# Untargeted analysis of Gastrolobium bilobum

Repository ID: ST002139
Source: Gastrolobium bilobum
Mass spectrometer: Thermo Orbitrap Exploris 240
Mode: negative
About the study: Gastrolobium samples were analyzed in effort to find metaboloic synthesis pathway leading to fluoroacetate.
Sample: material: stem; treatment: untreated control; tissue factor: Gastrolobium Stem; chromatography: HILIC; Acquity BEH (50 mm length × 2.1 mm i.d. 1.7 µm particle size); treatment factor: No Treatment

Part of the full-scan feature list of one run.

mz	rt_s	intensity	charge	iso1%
225.044	83	1.2e5	-	-
378.869	83	8.2e4	-	-
184.907	83	6.4e4	-	-
188.949	83	6.3e4	-	-
222.873	83	5.8e4	-	-
178.920	83	5.5e4	-	-
183.848	83	4.8e4	-	-
170.871	83	5.1e5	-	-
232.939	83	4.4e5	-	-
441.198	83	3.2e5	1	22
249.929	83	2.8e5	-	-
458.188	83	2.2e5	1	29
274.950	83	1.6e5	-	-
176.905	83	9.2e4	-	-
264.921	83	7.8e4	-	-
251.930	83	7.6e4	-	-
291.940	83	7.4e4	-	-
483.209	83	6.5e4	-	-
293.940	83	6.3e4	-	-
248.887	83	5.8e4	-	-
195.894	83	5.7e4	-	-
543.169	83	5.4e4	-	-
227.937	83	4.7e4	-	-
465.153	83	1.7e5	1	24
517.193	83	1.5e5	1	29
270.915	83	8.9e4	-	-
271.921	83	6.8e4	-	-
155.897	83	6.3e4	-	-
146.035	83	6.3e4	-	-
176.817	83	6.0e4	-	-
197.007	83	5.9e4	-	-
238.858	83	5.9e4	-	-
335.862	83	5.7e4	-	-
80.002	83	5.6e4	-	-
503.177	83	5.5e4	-	-
431.169	83	5.3e4	-	-
271.005	83	2.3e5	-	-
300.927	83	9.7e4	-	-
234.761	83	4.9e4	-	-
126.881	83	1.3e5	-	-
171.986	83	7.4e4	-	-
245.053	83	5.6e4	-	-
138.907	83	5.1e4	-	-
188.861	83	1.5e5	-	-
281.950	83	6.0e4	-	-
318.737	83	5.9e4	-	-
168.876	83	4.8e4	-	-
162.987	83	4.7e4	-	-
157.037	84	5.2e5	-	-
220.032	84	2.2e5	-	-
155.874	84	2.1e5	-	-
193.013	84	4.6e4	-	-
185.866	84	3.0e5	-	-
187.857	84	5.3e4	-	-
509.131	84	4.8e4	-	-
93.008	84	5.3e5	-	-
522.147	84	7.4e4	-	-
505.157	84	4.9e4	-	-
248.080	84	2.3e5	2	33
497.168	84	7.1e4	-	-
542.115	84	6.8e4	-	-
479.120	84	1.6e5	1	29
362.875	84	4.5e4	-	-
68.996	84	1.5e5	-	-
307.856	84	6.1e4	-	-
262.976	84	5.2e4	-	-
168.067	85	1.4e5	-	-
163.840	85	8.1e4	-	-
175.981	85	7.5e4	-	-
342.104	85	5.6e4	-	-
212.885	85	5.4e4	-	-
240.855	85	4.8e4	-	-
342.877	85	4.7e4	-	-
187.097	85	4.6e4	-	-
279.070	85	7.7e4	-	-
486.766	85	6.2e4	-	-
323.054	85	4.9e4	-	-
461.167	85	5.0e5	1	27
376.812	85	1.2e5	-	-
165.077	85	1.1e5	-	-
265.851	85	7.8e4	-	-
529.154	85	5.1e4	-	-
241.072	85	4.9e4	-	-
478.157	85	4.6e5	1	20
451.138	85	1.9e5	1	24
326.830	85	8.0e4	-	-
203.051	85	7.2e4	-	-
182.978	85	5.7e4	-	-
350.073	85	2.1e5	-	-
211.082	85	1.2e5	-	-
228.072	85	9.0e4	-	-
145.942	85	4.7e4	-	-
336.859	85	2.6e5	-	-
201.053	85	1.8e5	-	-
287.077	85	1.4e5	-	-
240.036	85	5.6e4	-	-
229.874	85	4.9e4	-	-
223.798	85	4.8e4	-	-
385.845	85	4.7e4	-	-
213.017	85	4.5e4	-	-
157.872	86	1.3e5	-	-
287.090	86	9.0e4	-	-
197.963	86	7.1e4	-	-
384.846	86	5.8e4	-	-
174.829	86	5.7e4	-	-
439.182	86	4.8e4	-	-
159.869	86	4.6e4	-	-
386.841	86	3.4e5	1	17
314.109	86	1.7e5	-	-
194.924	86	6.7e4	-	-
230.766	86	6.0e4	-	-
456.172	86	4.5e4	-	-
297.119	86	1.7e5	-	-
364.872	86	8.3e4	-	-
330.807	86	6.5e4	-	-
267.848	86	4.7e4	-	-
146.966	86	3.7e5	-	-
166.833	86	1.1e5	-	-
422.130	86	1.0e5	-	-
378.810	86	5.0e4	-	-
158.847	86	1.7e5	-	-
408.823	86	8.0e4	-	-
326.903	87	8.7e4	-	-
405.140	87	6.7e4	-	-
177.903	87	5.0e4	-	-
297.153	87	4.5e4	-	-
482.789	87	7.1e4	-	-
331.933	87	5.0e4	-	-
362.876	87	5.4e4	-	-
80.975	87	1.4e5	-	-
468.208	87	5.0e4	-	-
68.996	87	1.6e5	-	-
182.978	87	5.4e4	-	-
147.066	87	6.5e4	-	-
93.008	88	5.0e5	-	-
687.160	88	2.4e5	1	28
661.137	88	1.3e5	-	-
171.066	88	1.1e5	-	-
143.035	88	4.5e4	-	-
345.096	88	1.3e5	-	-
355.125	88	9.9e4	-	-
626.170	88	4.8e4	-	-
372.115	88	5.1e5	1	15
207.051	88	6.6e4	-	-
347.093	88	5.8e4	-	-
495.147	88	4.7e4	-	-
423.112	88	1.1e5	-	-
266.086	88	7.2e4	-	-
239.066	88	5.8e4	-	-
93.021	88	1.5e5	-	-
161.046	88	5.6e4	-	-
482.789	88	4.8e4	-	-
297.077	89	1.0e5	-	-
191.020	89	8.5e4	-	-
659.138	89	3.7e5	1	31
669.167	89	1.3e5	1	29
69.241	89	9.5e4	-	-
98.907	89	9.0e4	-	-
385.114	89	7.4e4	-	-
662.140	89	5.1e4	-	-
502.214	89	4.7e4	-	-
355.104	89	1.5e5	-	-
251.020	89	9.1e4	-	-
388.092	89	4.6e5	-	-
165.023	89	1.4e5	-	-
361.073	89	1.3e5	-	-
77.004	89	4.5e5	-	-
371.102	89	1.6e5	-	-
168.989	89	1.1e5	-	-
439.089	89	5.6e4	-	-
337.093	89	5.4e4	-	-
363.070	89	5.3e4	-	-
337.843	90	5.8e4	-	-
204.088	90	1.5e5	-	-
144.992	90	8.5e4	-	-
577.135	90	5.8e4	-	-
66.010	90	8.5e4	-	-
267.083	90	7.0e4	-	-
261.000	90	5.0e4	-	-
121.039	90	4.9e4	-	-
79.018	90	6.5e4	-	-
423.143	90	6.3e4	-	-
222.935	90	4.8e4	-	-
77.004	90	5.0e5	-	-
450.162	90	1.4e5	-	-
311.056	90	4.8e4	-	-
173.045	90	5.2e4	-	-
175.025	90	4.5e4	-	-
188.093	90	4.7e4	-	-
487.091	90	4.5e4	-	-
363.973	91	5.1e4	-	-
235.082	91	1.3e5	-	-
94.981	91	1.9e5	-	-
68.996	91	1.9e5	-	-
202.073	91	6.0e4	-	-
184.061	91	3.2e5	1	10
89.024	91	5.2e5	-	-
212.979	91	1.9e5	-	-
593.151	91	8.6e4	-	-
337.093	91	4.9e4	-	-
188.035	92	1.4e5	-	-
102.949	92	1.2e5	-	-
166.051	92	9.2e4	-	-
189.040	92	6.0e4	-	-
182.999	92	5.9e4	-	-
175.981	92	5.2e4	-	-
362.876	92	5.2e4	-	-
163.025	92	5.1e4	-	-
146.966	92	3.0e5	-	-
68.996	92	1.4e5	-	-
63.993	92	5.4e4	-	-
122.976	92	4.6e4	-	-
531.172	92	5.3e4	-	-
376.813	92	1.2e5	-	-
226.057	92	4.8e4	-	-
89.024	92	5.0e5	-	-
181.018	92	1.4e5	-	-
199.887	92	8.8e4	-	-
199.038	92	2.3e5	-	-
208.062	92	9.4e4	-	-
469.096	92	7.3e4	-	-
173.004	92	7.2e4	-	-
252.051	93	1.5e5	-	-
221.067	93	1.4e5	-	-
209.067	93	1.2e5	-	-
355.067	93	9.5e4	-	-
227.060	93	8.0e4	-	-
525.125	93	7.2e4	-	-
201.035	93	6.9e4	-	-
391.080	93	5.6e5	1	20
284.062	93	3.4e5	1	13
257.043	93	3.0e5	-	-
126.881	93	1.3e5	-	-
509.130	93	1.1e5	-	-
355.103	93	8.1e4	-	-
335.060	93	7.6e4	-	-
350.073	93	7.6e4	-	-
333.083	93	6.7e4	-	-
116.929	93	1.3e5	-	-
259.040	93	9.5e4	-	-
542.116	93	8.9e4	-	-
210.983	93	6.5e4	-	-
247.072	93	6.4e4	-	-
388.089	93	5.2e5	1	16
267.087	93	1.4e5	-	-
515.096	93	1.3e5	-	-
363.973	93	4.5e4	-	-
361.070	93	4.4e5	1	18
371.098	93	4.2e5	1	18
479.120	93	3.3e5	1	32
80.975	93	1.7e5	-	-
340.837	93	1.4e5	-	-
262.976	93	7.0e4	-	-
175.025	93	5.9e4	-	-
120.032	93	1.6e5	-	-
439.086	93	7.6e4	-	-
168.981	93	5.1e4	-	-
197.890	94	2.0e5	-	-
182.999	94	7.2e4	-	-
384.846	94	5.9e4	-	-
187.855	94	5.2e4	-	-
183.848	94	5.9e4	-	-
195.855	94	5.5e4	-	-
341.835	94	2.1e5	1	26
216.877	94	1.5e5	-	-
187.098	94	5.1e4	-	-
472.834	94	5.9e4	-	-
245.984	94	2.4e5	-	-
267.074	94	9.1e4	-	-
479.140	94	2.4e5	1	16
469.112	94	2.4e5	1	24
496.131	94	2.4e5	1	26
230.766	94	7.9e4	-	-
547.128	94	7.0e4	-	-
196.894	94	6.3e4	-	-
274.890	94	6.2e4	-	-
176.826	94	5.5e4	-	-
214.880	95	4.6e5	-	-
180.900	95	3.5e5	-	-
191.020	95	1.1e5	-	-
197.852	95	7.2e4	-	-
255.019	95	5.4e4	-	-
155.874	95	2.4e5	-	-
123.902	95	1.1e5	-	-
366.857	95	5.2e4	-	-
224.803	95	2.0e5	-	-
331.933	95	5.8e4	-	-
271.921	95	4.7e4	-	-
87.009	95	1.5e5	-	-
408.823	95	1.0e5	-	-
80.002	95	5.4e4	-	-
325.184	95	5.2e4	-	-
330.807	95	4.9e4	-	-
91.000	95	4.1e5	-	-
431.119	95	2.8e5	1	20
509.224	95	1.0e5	-	-
161.009	95	6.1e4	-	-
423.088	95	5.6e4	-	-
421.091	95	1.7e5	-	-
448.110	95	1.4e5	-	-
96.970	95	6.9e4	-	-
335.891	95	1.8e5	-	-
244.985	95	1.2e5	-	-
285.909	95	9.8e4	-	-
182.897	96	1.3e5	-	-
231.946	96	9.4e4	-	-
240.871	96	6.7e4	-	-
230.941	96	5.6e4	-	-
226.801	96	1.4e5	-	-
389.182	96	8.1e4	-	-
225.062	96	6.2e4	-	-
150.042	96	5.1e4	-	-
242.052	96	3.6e5	-	-
325.862	96	9.7e4	-	-
293.049	96	1.5e5	-	-
326.903	96	1.4e5	-	-
180.973	96	6.1e4	-	-
256.822	96	5.7e4	-	-
398.794	96	4.8e4	-	-
411.106	96	4.5e4	-	-
217.030	96	2.4e5	-	-
404.846	96	8.2e4	-	-
239.903	96	6.9e4	-	-
223.909	96	6.8e4	-	-
191.932	96	6.4e4	-	-
438.125	96	6.3e4	-	-
159.869	96	6.3e4	-	-
202.073	96	6.1e4	-	-
235.954	96	6.0e4	-	-
394.891	96	5.2e4	-	-
258.916	96	2.7e5	-	-
142.982	96	1.1e5	-	-
195.906	96	5.3e4	-	-
160.839	96	4.7e4	-	-
387.842	96	4.6e4	-	-
147.066	96	4.7e4	-	-
227.056	97	9.2e4	-	-
117.929	97	4.7e4	-	-
172.830	97	3.3e5	-	-
283.061	97	1.9e5	-	-
188.942	97	1.6e5	-	-
144.977	97	1.1e5	-	-
248.922	97	1.0e5	-	-
260.966	97	4.5e4	-	-
100.934	97	2.5e5	-	-
248.887	97	9.8e4	-	-
236.830	97	7.8e4	-	-
191.020	97	5.6e4	-	-
342.836	97	5.3e4	-	-
363.973	97	5.2e4	-	-
214.057	97	2.0e5	-	-
234.761	97	1.0e5	-	-
182.978	97	7.6e4	-	-
175.942	97	6.7e4	-	-
346.979	97	5.0e4	-	-
339.838	97	5.9e5	-	-
233.930	97	4.1e5	-	-
197.067	97	3.3e5	-	-
138.860	97	2.2e5	-	-
151.061	97	1.9e5	-	-
265.054	97	1.7e5	-	-
179.056	97	1.4e5	-	-
344.979	97	1.1e5	-	-
208.935	97	1.1e5	-	-
185.947	97	9.2e4	-	-
185.022	97	9.0e4	-	-
157.931	97	8.3e4	-	-
203.937	97	6.7e4	-	-
235.926	97	3.3e5	-	-
68.002	97	1.2e5	-	-
194.989	97	8.7e4	-	-
208.986	97	7.1e4	-	-
192.841	97	6.4e4	-	-
533.060	97	6.0e4	-	-
315.051	97	4.9e4	-	-
362.970	98	5.5e5	-	-
118.993	98	4.0e5	-	-
433.135	98	1.6e5	-	-
227.052	98	7.1e4	-	-
122.976	98	6.9e4	-	-
197.963	98	6.5e4	-	-
162.987	98	6.0e4	-	-
238.870	98	5.6e4	-	-
166.994	98	5.6e4	-	-
88.004	98	5.5e4	-	-
223.798	98	5.1e4	-	-
162.978	98	4.9e4	-	-
493.156	98	4.2e5	1	17
483.128	98	3.1e5	1	36
510.147	98	2.7e5	-	-
68.996	98	1.9e5	-	-
547.128	98	1.6e5	-	-
143.952	98	6.8e4	-	-
210.969	98	6.6e4	-	-
190.888	98	5.9e4	-	-
125.900	98	5.4e4	-	-
175.025	98	4.9e4	-	-
142.945	98	4.8e4	-	-
273.891	98	1.2e5	-	-
129.936	98	1.1e5	-	-
